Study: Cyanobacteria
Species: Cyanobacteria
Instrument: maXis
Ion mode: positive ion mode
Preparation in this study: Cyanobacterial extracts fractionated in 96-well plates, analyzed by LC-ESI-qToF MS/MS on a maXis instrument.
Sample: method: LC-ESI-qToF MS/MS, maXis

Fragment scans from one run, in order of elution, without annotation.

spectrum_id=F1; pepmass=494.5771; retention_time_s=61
mass/charge|I
158.965|9
183.939|12
226.952|100
242.284|29
252.882|9
256.254|10
259.915|12
268.302|9
270.316|40
294.937|10
330.248|10
362.923|17
430.914|13
437.239|15
449.184|27
461.790|10
468.843|9
492.547|24

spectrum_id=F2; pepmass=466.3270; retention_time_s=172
mass/charge|I
154.960|7
158.083|11
209.130|9
227.140|8
254.203|7
319.238|12
335.145|7
337.251|11
338.252|18
376.079|7
400.027|7
412.283|100
413.288|10
414.292|7
430.293|27
431.296|20
448.300|8
463.188|9

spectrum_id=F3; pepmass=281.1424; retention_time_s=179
mass/charge|I
111.030|66
133.096|50
147.077|51
162.976|50
192.073|50
199.116|55
199.154|82
200.147|51
205.119|58
245.150|93
247.097|67
247.138|54
252.119|53
261.146|66
263.132|51
263.925|60
266.186|51
279.193|100

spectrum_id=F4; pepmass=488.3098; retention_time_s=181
mass/charge|I
91.056|39
117.073|44
135.120|39
136.077|45
170.106|39
181.059|40
220.070|40
248.103|36
283.969|36
289.147|39
303.151|37
351.174|44
385.168|39
404.281|39
413.265|100
414.267|62
470.295|54
486.242|38

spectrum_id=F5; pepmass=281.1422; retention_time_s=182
mass/charge|I
111.080|37
125.059|30
127.077|31
135.081|61
173.052|33
175.112|30
185.100|36
195.125|34
205.130|100
207.028|32
223.093|39
240.967|32
245.159|45
261.145|40
261.190|30
263.123|63
279.155|82
279.188|39

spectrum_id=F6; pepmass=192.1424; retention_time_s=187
mass/charge|I
107.082|7
113.963|7
114.012|8
117.068|7
119.049|83
120.053|7
121.048|7
133.064|9
134.977|7
145.102|7
150.088|8
152.065|7
153.953|8
164.111|7
173.070|7
173.091|8
177.030|7
192.138|100

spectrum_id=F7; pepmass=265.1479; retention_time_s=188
mass/charge|I
105.074|56
109.065|49
121.063|62
125.097|53
143.084|100
151.077|51
154.074|54
155.111|65
162.010|54
165.092|57
166.101|51
179.103|52
180.097|54
187.073|52
195.095|57
221.949|71
259.126|57
263.062|51

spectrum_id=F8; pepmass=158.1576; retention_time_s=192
mass/charge|I
95.084|3
97.967|2
100.999|2
102.091|14
103.099|3
104.019|3
106.994|2
115.075|2
115.963|3
116.113|3
116.974|4
117.928|2
123.114|2
135.894|2
137.049|3
149.964|2
152.996|2
158.155|100

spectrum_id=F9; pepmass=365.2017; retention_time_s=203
mass/charge|I
135.044|25
165.051|44
169.102|22
192.074|19
193.083|16
205.083|24
207.099|100
221.120|19
245.109|17
277.107|27
278.114|18
279.109|17
301.145|27
315.193|20
319.151|54
329.171|26
331.187|35
363.167|26

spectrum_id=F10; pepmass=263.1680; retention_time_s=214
mass/charge|I
117.068|29
120.091|28
121.102|30
131.081|33
142.121|34
146.106|34
153.097|40
158.952|33
162.109|33
162.979|35
163.078|29
193.162|30
211.067|35
227.142|46
243.132|30
245.144|31
245.961|30
261.131|100

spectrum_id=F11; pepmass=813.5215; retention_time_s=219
mass/charge|I
211.064|99
212.071|12
225.081|10
229.075|42
279.127|100
280.128|14
285.140|13
297.138|72
298.139|10
303.155|13
315.148|14
383.174|20
384.181|9
451.235|22
452.245|10
519.298|10
555.319|55
556.323|20

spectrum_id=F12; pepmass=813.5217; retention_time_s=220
mass/charge|I
199.064|10
211.064|100
212.068|17
225.084|12
229.077|46
247.084|10
279.126|87
280.131|10
297.137|66
298.140|17
303.155|14
315.150|18
383.175|16
451.236|32
519.295|10
555.320|77
556.320|25
557.314|13

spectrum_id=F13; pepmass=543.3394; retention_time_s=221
mass/charge|I
121.061|11
166.096|5
207.100|22
208.102|14
209.105|4
237.219|3
261.103|3
264.170|4
280.975|4
281.172|87
282.176|100
283.180|24
284.187|6
285.142|18
286.144|8
289.172|6
303.150|5
437.258|4

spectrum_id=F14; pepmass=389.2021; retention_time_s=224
mass/charge|I
119.047|15
151.037|59
191.068|100
192.069|33
199.072|14
205.082|65
206.087|15
218.095|15
229.120|19
231.100|25
245.115|50
247.130|32
263.087|32
279.123|21
285.143|23
355.188|43
356.201|17
369.187|17

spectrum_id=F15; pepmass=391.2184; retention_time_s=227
mass/charge|I
143.084|10
151.037|17
166.059|11
191.068|100
192.072|22
205.084|10
244.110|10
245.079|12
245.112|37
247.095|11
247.129|16
248.131|13
263.090|32
285.149|10
303.121|21
340.196|11
356.192|13
357.203|13

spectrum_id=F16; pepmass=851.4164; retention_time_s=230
mass/charge|I
227.094|5
259.046|7
304.970|5
330.928|5
389.155|5
395.158|6
403.194|6
437.195|100
438.194|25
449.229|5
453.165|12
484.748|6
486.986|7
495.065|8
597.174|6
771.357|5
777.976|6
811.283|6

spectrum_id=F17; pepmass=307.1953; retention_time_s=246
mass/charge|I
105.070|13
107.043|11
165.054|12
178.128|9
178.995|8
206.126|100
207.098|16
207.134|24
208.113|9
217.083|14
225.107|8
238.116|12
245.109|9
247.131|25
247.164|9
248.132|11
265.191|9
305.157|23

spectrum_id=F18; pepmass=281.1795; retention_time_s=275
mass/charge|I
83.013|5
125.023|5
131.090|5
137.022|100
151.037|8
152.044|6
165.052|5
187.151|6
191.141|60
192.146|12
223.172|8
246.157|6
247.167|31
248.180|8
263.157|10
264.159|6
279.127|8
279.193|6

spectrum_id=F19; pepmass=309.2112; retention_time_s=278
mass/charge|I
121.063|100
149.094|65
153.045|26
166.093|26
174.098|22
191.123|21
194.125|92
205.086|37
206.084|27
223.129|45
235.131|72
236.134|26
264.209|31
271.197|22
291.193|62
292.197|29
293.217|24
307.192|40

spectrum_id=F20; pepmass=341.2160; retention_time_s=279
mass/charge|I
61.080|28
137.035|25
167.077|23
174.079|24
177.038|24
181.022|23
185.101|27
193.087|27
211.143|27
225.085|27
238.022|24
281.179|81
294.226|29
295.090|25
315.059|26
323.199|100
324.321|23
339.193|27

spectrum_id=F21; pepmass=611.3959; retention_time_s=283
mass/charge|I
174.030|15
181.055|15
211.065|46
225.076|16
227.095|14
229.076|42
239.097|61
243.096|15
257.106|26
295.157|14
307.157|100
308.160|26
325.169|61
326.173|14
341.161|13
343.177|20
479.271|18
575.347|13

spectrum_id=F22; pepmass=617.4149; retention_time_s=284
mass/charge|I
95.078|6
116.992|6
130.003|7
186.015|6
205.034|7
217.080|12
245.112|7
257.117|10
290.996|7
308.166|5
313.173|8
329.175|6
331.184|100
332.185|17
333.199|10
401.226|5
412.155|5
598.153|6

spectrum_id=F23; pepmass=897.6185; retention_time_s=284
mass/charge|I
211.065|54
212.072|12
229.075|33
239.096|23
247.083|11
257.105|16
307.158|79
308.161|31
325.169|71
331.179|19
343.179|32
383.174|23
411.207|11
479.271|25
575.350|17
611.383|100
612.385|32
617.394|11

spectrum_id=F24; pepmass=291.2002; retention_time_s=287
mass/charge|I
95.088|28
109.118|32
123.088|37
140.104|47
145.095|27
146.123|28
153.030|29
155.014|31
160.132|46
185.128|31
191.142|30
208.997|40
233.089|48
247.134|28
261.097|28
273.217|87
289.154|100
289.220|32

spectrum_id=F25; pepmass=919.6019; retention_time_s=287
mass/charge|I
183.850|27
188.075|26
211.064|27
261.113|28
307.158|34
325.164|25
329.142|59
331.185|53
405.160|56
406.160|31
422.183|38
501.249|84
502.255|37
519.253|35
633.364|100
634.373|85
635.373|51
639.384|62

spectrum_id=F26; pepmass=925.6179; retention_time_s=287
mass/charge|I
205.079|15
268.133|10
307.162|10
313.175|27
314.172|9
331.187|34
332.185|12
339.157|12
353.167|19
428.162|10
517.282|13
611.382|23
637.362|12
639.380|100
640.376|51
641.392|21
922.006|38
923.000|24

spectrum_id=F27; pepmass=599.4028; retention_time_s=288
mass/charge|I
149.094|14
150.098|9
166.095|4
207.099|10
208.101|4
217.082|5
235.128|17
236.138|7
291.196|6
293.199|6
309.202|100
310.207|89
311.209|16
313.175|19
314.168|4
331.190|4
332.193|4
483.302|5

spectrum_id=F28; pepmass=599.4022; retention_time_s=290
mass/charge|I
149.094|18
150.096|10
153.092|3
166.097|5
207.100|15
208.102|12
235.132|6
236.134|4
291.194|9
309.203|100
309.257|3
310.206|83
311.210|10
312.206|4
313.174|18
314.181|5
329.173|4
331.185|4

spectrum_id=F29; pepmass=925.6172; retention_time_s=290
mass/charge|I
211.064|22
217.079|16
229.076|28
307.162|29
313.174|34
314.180|21
331.154|24
331.183|32
339.163|18
353.165|32
355.183|20
356.189|16
611.386|15
639.378|100
640.381|39
641.393|20
922.005|37
923.020|19

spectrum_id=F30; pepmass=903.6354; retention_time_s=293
mass/charge|I
188.077|9
203.064|4
215.057|4
217.081|14
229.081|20
230.081|5
308.161|3
313.176|29
314.175|5
325.168|4
331.185|100
332.190|21
613.387|4
615.370|4
617.397|50
618.404|18
619.407|7
621.367|7

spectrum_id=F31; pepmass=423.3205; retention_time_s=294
mass/charge|I
109.101|41
149.133|31
155.105|65
163.145|32
217.200|31
235.205|51
251.197|34
265.218|24
289.215|23
307.169|27
309.240|26
325.170|32
334.252|27
369.275|36
387.288|48
405.296|100
406.298|32
407.317|25

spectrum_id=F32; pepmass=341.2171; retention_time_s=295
mass/charge|I
122.097|22
133.105|20
142.081|20
148.085|21
155.107|21
156.143|20
211.063|21
243.087|19
251.207|23
258.185|19
291.168|21
304.227|20
321.185|19
323.198|100
324.198|23
325.219|23
339.148|19
339.190|76

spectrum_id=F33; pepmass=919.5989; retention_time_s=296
mass/charge|I
211.066|53
229.075|63
269.102|35
307.156|77
313.178|44
325.169|43
326.169|33
331.155|51
343.172|31
345.136|29
347.160|32
349.166|29
405.152|33
406.156|32
611.379|46
633.362|100
634.384|43
639.388|39

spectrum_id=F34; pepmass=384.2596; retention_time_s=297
mass/charge|I
123.037|8
170.054|9
185.085|12
207.099|54
211.062|12
217.060|8
229.075|18
247.076|8
269.174|12
270.182|10
284.156|10
298.180|9
301.167|8
307.160|26
309.202|100
309.260|8
310.208|12
367.241|15

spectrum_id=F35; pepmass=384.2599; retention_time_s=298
mass/charge|I
112.122|6
137.052|6
171.120|6
185.081|6
198.088|11
207.099|56
211.066|9
229.073|9
230.024|5
240.136|6
249.188|5
269.175|10
284.175|6
303.172|6
307.156|7
309.203|100
343.201|7
366.246|8

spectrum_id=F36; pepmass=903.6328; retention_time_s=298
mass/charge|I
211.061|5
217.081|17
229.081|35
230.085|5
233.072|2
307.163|3
308.162|3
313.175|21
314.177|4
325.166|3
331.185|100
332.187|15
333.195|4
615.378|2
617.398|39
618.400|13
619.405|4
621.376|3

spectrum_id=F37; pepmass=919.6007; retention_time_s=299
mass/charge|I
211.064|71
223.063|29
229.075|50
245.062|31
307.160|100
313.172|56
325.167|55
331.160|78
347.154|34
349.168|66
367.174|34
383.174|29
417.148|47
503.279|36
504.274|39
633.365|93
635.386|55
639.379|47

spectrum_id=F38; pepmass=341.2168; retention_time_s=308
mass/charge|I
105.071|23
122.099|31
134.103|14
139.077|14
142.071|12
163.154|14
208.069|17
215.098|14
223.149|21
258.185|31
265.187|16
274.180|19
277.178|15
306.214|17
323.199|100
324.200|21
325.110|14
339.193|66

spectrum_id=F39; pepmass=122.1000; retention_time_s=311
mass/charge|I
91.059|8
105.952|7
106.060|8
107.074|14
122.096|100

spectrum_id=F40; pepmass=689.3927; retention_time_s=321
mass/charge|I
149.094|6
190.097|9
213.124|10
230.099|8
231.097|14
233.046|7
241.070|8
253.074|8
307.156|7
339.195|8
357.153|7
357.203|100
358.208|22
359.216|7
376.001|6
379.179|8
399.151|7
687.394|7

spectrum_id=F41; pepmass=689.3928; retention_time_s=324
mass/charge|I
183.996|8
191.068|35
192.068|14
213.123|13
220.934|8
231.097|81
237.133|9
245.109|9
339.188|25
340.194|9
355.158|21
357.203|100
358.204|44
373.164|14
374.167|9
374.198|8
392.878|8
595.056|9

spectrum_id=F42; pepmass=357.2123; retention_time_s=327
mass/charge|I
121.026|11
135.104|6
150.063|9
175.034|6
179.067|12
191.068|100
192.071|10
203.096|5
213.125|43
214.129|14
219.118|7
230.132|9
231.099|57
232.104|10
245.133|5
316.219|6
339.194|16
355.154|9

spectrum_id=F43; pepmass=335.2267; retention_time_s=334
mass/charge|I
119.085|9
135.077|26
138.020|10
165.054|23
166.055|17
186.094|8
194.162|9
206.126|100
207.134|19
223.126|17
231.179|9
238.111|10
258.118|10
258.281|14
279.207|12
291.175|9
292.937|10
333.206|11

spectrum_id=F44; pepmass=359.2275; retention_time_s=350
mass/charge|I
105.072|7
131.090|6
135.080|8
153.050|9
161.137|5
189.090|25
190.097|8
193.082|6
229.123|9
230.128|100
231.133|10
241.118|7
247.130|6
262.116|7
271.130|72
272.132|12
273.141|7
341.207|7

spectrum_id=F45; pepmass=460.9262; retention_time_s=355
mass/charge|I
122.978|18
124.977|14
132.977|26
134.969|18
183.999|80
185.994|32
219.975|18
255.951|100
257.947|69
258.954|16
259.949|31
260.947|15
272.977|29
274.973|26
424.952|37
426.935|31
458.917|64
459.326|46

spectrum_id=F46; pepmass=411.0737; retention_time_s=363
mass/charge|I
95.050|16
117.071|17
122.975|14
140.056|25
145.065|26
146.069|14
150.991|14
153.045|22
155.042|14
181.040|28
189.026|20
191.023|15
217.016|15
252.993|100
254.991|86
256.001|19
256.988|33
409.065|42

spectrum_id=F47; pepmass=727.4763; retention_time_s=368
mass/charge|I
196.036|67
197.051|78
226.950|72
231.091|73
311.129|70
359.209|75
362.305|73
375.200|75
444.207|70
507.215|70
521.260|72
541.343|73
551.214|95
579.775|98
674.480|68
709.110|90
722.502|95
723.524|100

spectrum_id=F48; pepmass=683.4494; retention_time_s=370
mass/charge|I
105.059|61
201.092|51
209.086|46
225.020|44
226.956|57
235.142|51
335.182|50
352.268|52
354.200|49
357.205|46
367.232|100
368.250|44
371.158|63
372.162|73
381.195|44
415.199|54
679.494|60
681.470|65

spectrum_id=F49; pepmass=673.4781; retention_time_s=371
mass/charge|I
149.091|8
160.060|7
173.060|9
191.068|31
192.074|9
193.073|8
215.098|8
215.139|10
337.234|62
338.236|17
339.246|10
341.208|22
357.176|10
359.217|100
360.220|51
517.287|7
670.424|12
671.406|12

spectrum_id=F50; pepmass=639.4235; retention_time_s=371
mass/charge|I
141.051|79
170.090|77
195.075|75
201.154|82
239.088|81
245.062|81
255.118|84
301.214|77
319.221|84
327.152|82
329.131|77
335.186|91
347.169|84
353.158|95
511.437|84
591.028|100
609.464|79
637.475|75

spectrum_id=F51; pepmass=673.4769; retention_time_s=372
mass/charge|I
103.987|5
132.015|5
191.016|5
191.069|27
192.070|6
215.106|5
231.102|5
235.129|7
241.103|5
245.113|7
257.113|16
337.167|5
337.235|46
338.236|5
341.207|9
359.218|100
360.222|20
361.228|10

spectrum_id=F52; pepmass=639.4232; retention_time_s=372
mass/charge|I
133.085|68
144.059|61
190.999|59
201.128|68
215.089|63
257.102|72
281.159|74
294.090|62
301.140|91
307.105|80
325.181|65
337.239|58
404.045|66
443.125|68
450.229|63
553.302|100
569.320|65
635.452|58

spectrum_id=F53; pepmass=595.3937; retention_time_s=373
mass/charge|I
109.106|98
141.058|92
171.061|88
181.068|100
200.108|82
243.119|65
248.100|82
256.053|72
257.160|67
261.116|67
279.124|92
312.120|75
325.240|73
354.056|83
372.164|70
519.299|72
593.343|88
593.442|73

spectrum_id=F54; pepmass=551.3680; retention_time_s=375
mass/charge|I
127.043|51
131.086|61
155.066|55
167.113|49
215.089|49
229.105|47
233.108|51
243.138|49
255.140|52
293.172|53
301.142|65
338.235|52
346.965|50
407.124|60
408.965|48
420.235|53
509.014|55
548.307|100

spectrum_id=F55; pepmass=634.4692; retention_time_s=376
mass/charge|I
174.080|10
247.207|12
248.122|9
275.201|9
297.252|9
309.198|9
317.211|20
318.932|12
319.224|100
320.227|22
323.140|11
327.196|10
351.287|9
507.336|12
553.293|12
553.333|9
617.427|28
632.891|9

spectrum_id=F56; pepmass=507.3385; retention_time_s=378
mass/charge|I
91.054|46
156.084|54
174.040|49
177.110|50
199.130|70
211.060|44
229.078|44
279.231|73
335.198|51
339.165|46
341.206|53
351.160|100
352.171|48
365.209|44
486.292|45
491.370|45
498.814|51
505.822|53

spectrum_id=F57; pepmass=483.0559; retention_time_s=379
mass/charge|I
134.095|6
143.027|7
145.037|6
179.003|13
181.000|6
188.055|8
229.075|6
335.187|7
353.193|5
389.088|5
397.077|5
427.089|5
447.067|100
448.070|25
449.064|46
450.065|9
451.057|7
481.266|8

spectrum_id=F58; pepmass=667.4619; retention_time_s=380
mass/charge|I
167.069|9
199.060|16
211.064|90
212.068|16
229.074|55
230.083|11
247.087|10
335.188|100
336.188|14
351.155|12
351.178|12
352.164|10
353.199|54
359.211|13
369.177|10
371.213|14
383.174|26
507.298|13

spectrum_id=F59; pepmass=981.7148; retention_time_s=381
mass/charge|I
181.053|9
211.064|90
212.070|17
229.075|40
335.188|87
336.191|20
341.208|9
353.201|46
354.203|10
359.216|36
371.210|19
383.173|23
507.297|30
631.428|11
667.445|100
668.447|34
669.454|15
673.456|14

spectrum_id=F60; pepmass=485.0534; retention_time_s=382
mass/charge|I
145.040|5
179.001|8
181.001|6
188.053|14
206.998|6
268.134|5
335.188|5
389.110|4
390.107|5
425.086|6
427.089|4
447.067|100
448.071|31
449.064|75
450.064|22
451.060|17
483.043|50
483.268|6
